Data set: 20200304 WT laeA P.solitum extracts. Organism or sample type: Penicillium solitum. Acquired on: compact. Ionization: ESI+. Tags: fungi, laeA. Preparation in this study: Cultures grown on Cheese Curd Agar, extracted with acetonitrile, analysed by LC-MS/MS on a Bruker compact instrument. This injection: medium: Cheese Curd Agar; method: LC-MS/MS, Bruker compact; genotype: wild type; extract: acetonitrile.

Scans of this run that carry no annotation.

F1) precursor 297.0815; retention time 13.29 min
95.084: 463
97.101: 211
107.084: 264
119.087: 173
225.045: 166
249.990: 141
256.264: 999
265.019: 278
266.998: 382
283.025: 310

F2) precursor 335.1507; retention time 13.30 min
130.999: 999
140.988: 640
148.991: 583
152.995: 712
164.995: 799
165.018: 761
174.988: 763
185.013: 890
189.007: 950
199.004: 731

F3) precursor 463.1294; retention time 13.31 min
207.033: 268
223.063: 999
224.065: 173
225.044: 617
281.052: 541
282.051: 220
285.011: 139
299.063: 754
300.065: 265
301.063: 124

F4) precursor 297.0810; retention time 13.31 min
95.085: 300
107.084: 293
109.099: 295
121.096: 219
225.041: 243
256.260: 999
257.261: 181
265.020: 295
266.016: 223
281.063: 213

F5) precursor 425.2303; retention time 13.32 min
123.079: 209
139.113: 356
163.074: 508
165.085: 479
171.004: 285
185.114: 278
215.908: 273
313.104: 999
423.204: 320
425.231: 636

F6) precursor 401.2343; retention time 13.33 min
125.097: 88
149.023: 234
174.014: 53
189.015: 48
283.263: 170
284.265: 65
289.095: 58
301.140: 50
311.290: 144
399.308: 999

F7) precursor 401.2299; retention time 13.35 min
149.029: 135
189.025: 79
228.032: 50
243.926: 55
283.260: 117
289.102: 60
297.120: 53
308.108: 61
311.298: 99
399.309: 999

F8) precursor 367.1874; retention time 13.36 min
97.969: 405
116.971: 803
158.996: 679
170.997: 512
174.989: 999
184.986: 670
189.008: 812
197.057: 510
199.001: 548
281.118: 480

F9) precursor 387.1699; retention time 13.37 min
116.051: 60
207.039: 67
225.056: 68
296.330: 55
318.233: 157
338.388: 84
339.396: 62
346.143: 55
368.404: 80
385.293: 999

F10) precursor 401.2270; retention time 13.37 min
129.017: 97
131.927: 123
132.100: 79
149.031: 63
241.116: 77
283.263: 317
311.293: 140
317.191: 64
333.252: 74
399.305: 999

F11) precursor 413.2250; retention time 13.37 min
97.968: 411
119.084: 693
141.969: 261
159.968: 271
189.014: 999
190.015: 451
259.050: 243
301.141: 633
302.154: 248
372.199: 245

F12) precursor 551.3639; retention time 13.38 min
127.992: 585
129.971: 635
159.981: 538
170.002: 939
184.016: 786
188.014: 999
282.128: 650
283.135: 883
284.144: 562
301.149: 526
